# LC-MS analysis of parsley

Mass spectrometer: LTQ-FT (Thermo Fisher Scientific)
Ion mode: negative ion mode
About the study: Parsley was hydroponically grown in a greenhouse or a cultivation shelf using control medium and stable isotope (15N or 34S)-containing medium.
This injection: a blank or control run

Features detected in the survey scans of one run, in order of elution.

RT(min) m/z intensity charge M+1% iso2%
93.22 844.094 1.0e3 - - -
93.26 368.494 1.6e3 - - -
93.26 311.223 8.6e2 - - -
93.26 501.016 8.3e2 - - -
93.26 634.142 7.6e2 - - -
93.26 816.439 7.3e2 - - -
93.31 1381.804 2.1e3 - - -
93.31 1079.770 2.0e3 - - -
93.31 1106.175 1.5e3 - - -
93.31 1081.767 1.1e3 - - -
93.31 494.124 9.7e2 - - -
93.31 481.996 9.5e2 - - -
93.35 394.810 9.8e2 - - -
93.35 345.457 9.8e2 - - -
93.35 375.257 9.2e2 - - -
93.35 240.321 9.0e2 - - -
93.35 552.138 8.9e2 - - -
93.35 290.913 7.7e2 - - -
93.40 517.845 8.7e2 - - -
93.44 445.239 2.6e3 - - -
93.44 292.891 1.3e3 - - -
93.44 482.859 7.9e2 - - -
93.49 381.260 2.2e3 - - -
93.49 368.489 1.3e3 - - -
93.49 251.071 1.1e3 - - -
93.49 251.245 9.6e2 - - -
93.49 565.610 8.4e2 - - -
93.53 392.292 9.8e2 - - -
93.53 456.263 8.9e2 - - -
93.58 1105.456 2.2e3 - - -
93.58 502.491 1.6e3 - - -
93.58 448.262 1.0e3 - - -
93.58 809.458 9.4e2 - - -
93.58 330.979 7.6e2 - - -
93.62 441.263 1.7e3 - - -
93.62 232.925 1.6e3 - - -
93.62 329.233 1.5e3 - - -
93.62 470.261 1.4e3 - - -
93.62 481.566 7.4e2 - - -
93.67 676.602 8.6e2 - - -
93.67 520.843 8.6e2 - - -
93.67 1094.936 7.9e2 - - -
93.71 353.215 9.4e2 - - -
93.76 505.375 1.3e3 - - -
93.80 1381.761 2.6e3 - - -
93.80 789.591 2.5e3 - - -
93.80 1118.884 1.3e3 - - -
93.80 251.238 1.0e3 - - -
93.80 893.650 9.0e2 - - -
93.80 733.546 8.2e2 - - -
93.80 251.236 7.3e2 - - -
93.85 960.970 1.7e3 - - -
93.85 461.234 1.6e3 - - -
93.85 370.869 1.5e3 - - -
93.85 444.244 1.3e3 - - -
93.85 408.268 1.2e3 - - -
93.85 559.890 1.2e3 - - -
93.85 325.135 1.2e3 - - -
93.85 461.313 8.8e2 - - -
93.85 830.417 8.5e2 - - -
93.89 1165.989 9.1e2 - - -
93.89 325.125 9.1e2 - - -
93.89 1205.963 7.5e2 - - -
93.94 379.244 1.6e3 - - -
93.94 313.238 1.2e3 - - -
93.94 383.257 1.0e3 - - -
93.98 331.249 1.1e3 - - -
93.98 382.263 9.2e2 - - -
93.98 709.539 8.7e2 - - -
93.98 263.206 8.3e2 - - -
93.98 1036.843 8.0e2 - - -
94.03 457.203 1.3e3 - - -
94.03 614.154 1.1e3 - - -
94.03 518.592 8.0e2 - - -
94.03 225.062 8.0e2 - - -
94.03 633.512 7.6e2 - - -
94.07 399.252 2.2e3 1 31 -
94.07 405.268 1.4e3 - - -
94.07 483.183 9.3e2 - - -
94.07 801.529 7.6e2 - - -
94.07 417.232 7.2e2 - - -
94.12 368.482 1.5e3 - - -
94.12 527.075 1.2e3 - - -
94.12 680.549 9.4e2 - - -
94.12 430.248 7.3e2 - - -
94.16 454.274 2.4e3 - - -
94.16 444.245 1.4e3 - - -
94.16 311.222 9.9e2 - - -
94.21 379.244 1.7e3 - - -
94.25 339.236 2.2e3 - - -
94.25 329.233 1.2e3 - - -
94.25 310.902 1.2e3 - - -
94.25 368.492 1.2e3 - - -
94.25 325.142 1.0e3 - - -
94.25 1305.957 8.7e2 - - -
94.25 750.994 8.4e2 - - -
94.30 454.274 2.5e3 - - -
94.30 789.612 2.5e3 - - -
94.30 1105.444 2.5e3 - - -
94.30 921.211 1.7e3 - - -
94.34 1106.155 1.2e3 - - -
94.34 444.227 1.0e3 - - -
94.34 795.480 8.6e2 - - -
94.34 240.320 7.6e2 - - -
94.39 521.220 1.3e3 - - -
94.39 368.488 1.3e3 - - -
94.39 564.724 1.2e3 - - -
94.39 431.241 1.2e3 - - -
94.39 691.519 9.2e2 - - -
94.43 297.243 1.4e3 - - -
94.43 520.970 1.3e3 - - -
94.43 251.243 8.4e2 - - -
94.43 249.149 8.2e2 - - -
94.43 422.265 7.8e2 - - -
94.43 501.017 7.3e2 - - -
94.48 1105.421 2.5e3 - - -
94.48 1381.761 2.4e3 - - -
94.48 232.925 1.8e3 - - -
94.48 502.474 1.8e3 - - -
94.48 921.190 1.4e3 - - -
94.48 460.602 1.1e3 - - -
94.48 450.226 1.1e3 - - -
94.52 485.283 1.6e3 - - -
94.52 994.937 1.3e3 - - -
94.52 425.171 1.3e3 - - -
94.52 689.583 1.1e3 - - -
94.52 470.243 9.7e2 - - -
94.52 443.260 7.9e2 - - -
94.52 480.922 7.4e2 - - -
94.52 290.907 7.2e2 - - -
94.57 576.973 2.3e3 - - -
94.57 325.184 2.0e3 - - -
94.57 517.261 1.8e3 - - -
94.57 404.255 1.0e3 - - -
94.61 1105.404 2.0e3 - - -
94.61 921.170 1.7e3 - - -
94.61 368.477 1.2e3 - - -
94.61 449.382 1.0e3 - - -
94.61 425.165 9.4e2 - - -
94.61 325.127 9.3e2 - - -
94.61 394.800 9.2e2 - - -
94.61 522.232 9.0e2 - - -
94.61 330.980 8.6e2 - - -
94.66 422.266 7.9e2 - - -
94.70 916.440 1.2e3 - - -
94.70 225.062 8.5e2 - - -
94.70 467.250 8.1e2 - - -
94.75 502.455 1.2e3 - - -
94.79 310.902 1.2e3 - - -
94.79 441.281 1.1e3 - - -
94.79 345.444 1.0e3 - - -
94.79 345.439 1.0e3 - - -
94.79 755.509 7.3e2 - - -
94.84 789.573 2.0e3 - - -
94.84 800.536 1.2e3 - - -
94.84 460.592 9.4e2 - - -
94.84 394.794 9.4e2 - - -
94.84 425.161 8.9e2 - - -
94.88 454.274 2.5e3 - - -
94.88 441.263 1.1e3 - - -
94.88 251.071 1.0e3 - - -
94.88 371.226 8.8e2 - - -
94.93 530.967 1.1e3 - - -
94.97 490.130 2.4e3 - - -
94.97 492.127 2.4e3 - - -
94.97 805.509 2.3e3 - - -
94.97 620.181 1.9e3 - - -
94.97 788.441 1.6e3 1 41 -
94.97 368.486 1.4e3 - - -
94.97 425.177 1.2e3 - - -
94.97 534.127 1.1e3 - - -
94.97 516.728 1.1e3 - - -
94.97 644.960 1.0e3 - - -
94.97 831.501 8.7e2 - - -
94.97 798.428 8.0e2 - - -
95.01 482.427 1.7e3 - - -
95.01 297.243 1.5e3 - - -
95.01 502.493 1.5e3 - - -
95.01 325.138 9.3e2 - - -
95.01 1165.991 9.0e2 - - -
95.06 921.198 1.5e3 - - -
95.06 345.456 1.4e3 - - -
95.06 502.480 1.3e3 - - -
95.06 408.268 1.2e3 - - -
95.06 844.095 1.2e3 - - -
95.06 394.811 7.2e2 - - -
95.10 425.169 1.5e3 - - -
95.10 325.130 1.3e3 - - -
95.10 537.576 8.9e2 - - -
95.15 398.258 1.6e3 - - -
95.15 313.238 1.4e3 - - -
95.15 300.262 7.5e2 - - -
95.19 552.738 2.6e3 - - -
95.19 454.274 2.5e3 - - -
95.19 994.937 1.1e3 - - -
95.19 463.274 9.3e2 - - -
95.24 399.835 1.0e3 - - -
95.24 389.236 9.7e2 - - -
95.24 520.971 8.5e2 - - -
95.24 517.471 8.3e2 - - -
95.37 517.596 1.1e3 - - -
95.37 519.258 1.0e3 - - -
95.37 747.524 8.0e2 - - -
95.42 1381.743 2.5e3 - - -
95.42 921.182 1.7e3 - - -
95.42 394.799 1.3e3 - - -
95.42 461.312 9.3e2 - - -
95.46 368.481 1.7e3 - - -
95.46 345.452 1.5e3 - - -
95.46 325.133 1.0e3 - - -
95.46 394.800 9.4e2 - - -
95.46 1036.843 7.9e2 - - -
95.50 501.017 9.7e2 - - -
95.50 453.252 8.1e2 - - -
95.55 689.585 1.0e3 - - -
95.55 715.537 9.3e2 - - -
95.55 893.652 8.4e2 - - -
95.55 330.979 8.0e2 - - -
95.59 232.925 1.7e3 - - -
95.59 502.485 1.4e3 - - -
95.59 745.545 1.3e3 - - -
95.64 502.462 1.1e3 - - -
95.64 508.813 9.1e2 - - -
95.64 809.459 9.1e2 - - -
95.64 358.250 8.2e2 - - -
95.64 796.472 7.6e2 - - -
95.68 495.346 2.2e3 - - -
95.68 361.278 1.1e3 - - -
95.68 747.871 8.8e2 - - -
95.73 789.573 2.0e3 - - -
95.73 444.245 1.8e3 - - -
95.73 297.243 1.7e3 - - -
95.73 431.242 1.5e3 - - -
95.73 408.268 1.3e3 - - -
95.77 430.973 2.6e3 - - -
95.77 801.530 1.1e3 - - -
95.77 345.443 1.1e3 - - -
95.77 842.117 1.1e3 - - -
95.77 532.131 9.4e2 - - -
95.77 329.233 7.8e2 - - -
95.77 480.922 7.5e2 - - -
95.82 1105.374 2.3e3 - - -
95.82 502.452 1.8e3 - - -
95.82 368.468 1.1e3 - - -
95.82 430.248 9.0e2 - - -
95.82 755.526 7.4e2 - - -
95.86 552.702 2.4e3 - - -
95.86 789.561 2.1e3 - - -
95.86 370.869 1.7e3 - - -
95.86 345.438 1.0e3 - - -
95.86 425.157 9.6e2 - - -
95.86 325.118 9.6e2 - - -
95.86 394.790 9.3e2 - - -
95.86 680.504 7.8e2 - - -
95.91 225.062 1.1e3 - - -
95.91 1032.845 9.2e2 - - -
95.91 313.238 9.0e2 - - -
95.91 400.255 8.8e2 - - -
95.95 408.287 2.4e3 - - -
95.95 1118.882 1.2e3 - - -
95.95 460.591 7.8e2 - - -
96.00 422.798 7.8e2 - - -
96.04 379.244 2.0e3 - - -
96.04 957.135 1.2e3 - - -
96.04 425.163 1.1e3 - - -
96.04 449.382 1.0e3 - - -
96.04 399.835 9.2e2 - - -
96.09 232.925 1.8e3 - - -
96.09 311.168 1.2e3 - - -
96.09 424.274 1.1e3 - - -
96.09 559.889 9.5e2 - - -
96.09 916.439 7.6e2 - - -
96.13 425.174 9.1e2 - - -
96.13 368.489 7.3e2 - - -
96.18 519.258 1.6e3 - - -
96.18 445.221 1.5e3 - - -
96.18 368.482 1.5e3 - - -
96.18 297.243 1.3e3 - - -
96.18 460.600 9.4e2 - - -
96.22 544.280 1.5e3 - - -
96.22 517.596 1.1e3 - - -
96.22 394.804 9.3e2 - - -
96.22 394.795 8.6e2 - - -
96.22 463.231 7.9e2 - - -
96.22 687.541 7.3e2 - - -
96.27 789.587 2.5e3 - - -
96.27 502.473 1.6e3 - - -
96.27 310.902 1.1e3 - - -
96.27 427.210 8.6e2 - - -
96.27 719.567 7.4e2 - - -
96.31 444.245 1.7e3 - - -
96.31 325.134 1.3e3 - - -
96.35 1105.409 2.4e3 - - -
96.35 412.237 1.6e3 - - -
96.35 749.429 1.2e3 - - -
96.35 394.800 1.1e3 - - -
96.35 426.243 1.1e3 - - -
96.35 548.193 1.0e3 - - -
96.35 471.274 8.8e2 - - -
96.35 263.202 8.6e2 - - -
96.35 403.215 8.5e2 - - -
96.40 343.267 2.3e3 - - -
96.40 345.446 1.3e3 - - -
96.44 1381.747 2.4e3 - - -
96.44 297.243 2.1e3 - - -
96.44 425.168 1.4e3 - - -
96.44 285.243 1.3e3 - - -
96.44 450.226 1.0e3 - - -
96.44 701.539 7.8e2 - - -
96.49 232.925 1.9e3 - - -
96.49 444.245 1.7e3 - - -
96.49 345.453 1.3e3 - - -
96.49 325.131 1.2e3 - - -
96.49 513.201 1.0e3 - - -
96.49 830.417 1.0e3 - - -
96.49 440.287 1.0e3 - - -
96.53 398.258 2.1e3 - - -
96.53 408.287 1.8e3 - - -
96.53 591.215 8.3e2 - - -
96.58 285.029 1.1e3 - - -
96.58 390.276 9.2e2 - - -
96.62 634.517 1.0e3 - - -
96.62 633.290 7.6e2 - - -
96.67 444.245 2.2e3 - - -
96.67 412.237 2.0e3 - - -
96.67 789.614 1.9e3 - - -
96.67 517.223 9.9e2 - - -
96.67 574.327 9.6e2 - - -
96.67 427.229 7.9e2 - - -
96.67 611.470 7.2e2 - - -
96.71 552.732 2.4e3 - - -
96.71 921.217 1.3e3 - - -
96.71 517.472 1.1e3 - - -
96.71 340.239 8.8e2 - - -
96.71 893.651 8.2e2 - - -
96.71 1091.804 7.5e2 - - -
96.76 552.742 2.1e3 - - -
96.76 572.961 1.6e3 - - -
96.76 648.495 1.2e3 - - -
96.76 425.183 1.0e3 - - -
96.76 225.062 8.1e2 - - -
96.80 502.478 1.6e3 - - -
96.80 368.489 1.0e3 - - -
96.80 747.872 9.3e2 - - -
96.80 368.485 9.0e2 - - -
96.80 558.585 8.4e2 - - -
96.80 471.273 7.2e2 - - -
96.89 408.268 1.5e3 - - -
96.89 564.280 1.3e3 - - -
96.89 782.452 9.9e2 - - -
96.89 375.257 8.6e2 - - -
96.94 379.244 2.3e3 - - -
96.94 325.125 1.2e3 - - -
96.94 497.343 1.2e3 - - -
96.94 456.263 8.1e2 - - -
96.94 414.234 7.9e2 - - -
96.98 412.237 2.0e3 - - -
96.98 600.343 1.7e3 - - -
96.98 485.283 1.7e3 - - -
96.98 502.456 1.6e3 - - -
96.98 532.130 9.3e2 - - -
96.98 801.530 8.7e2 - - -
96.98 565.611 8.4e2 - - -
96.98 832.414 8.1e2 - - -
97.03 404.255 1.2e3 - - -
97.03 1092.747 9.5e2 - - -
97.03 744.953 9.5e2 - - -
97.07 789.574 2.4e3 - - -
97.07 502.463 1.8e3 - - -
97.07 368.474 1.6e3 - - -
97.07 408.268 1.6e3 - - -
97.07 475.214 1.4e3 - - -
97.07 1094.932 9.2e2 - - -
97.07 534.127 8.8e2 - - -
97.12 601.524 1.1e3 - - -
97.12 747.510 9.2e2 - - -
97.12 290.903 8.7e2 - - -
97.16 611.471 1.4e3 - - -
97.16 574.328 1.3e3 - - -
97.16 394.801 1.0e3 - - -
97.16 809.458 8.5e2 - - -
97.16 394.807 7.6e2 - - -
97.20 398.258 1.9e3 - - -
97.20 1165.990 9.6e2 - - -
97.20 481.459 8.1e2 - - -
97.20 711.536 7.7e2 - - -
97.25 449.312 2.3e3 - - -
97.25 438.253 1.3e3 - - -
97.25 446.243 9.7e2 - - -
97.25 794.439 8.3e2 - - -
97.25 453.262 7.3e2 - - -
97.25 804.470 7.2e2 - - -
97.25 481.889 7.2e2 - - -
97.29 552.727 2.4e3 - - -
97.29 913.809 1.4e3 1 68 -
97.29 483.182 1.1e3 - - -
97.29 426.242 1.0e3 - - -
97.29 1106.424 9.4e2 - - -
97.29 679.482 7.7e2 - - -
97.29 689.572 7.2e2 - - -
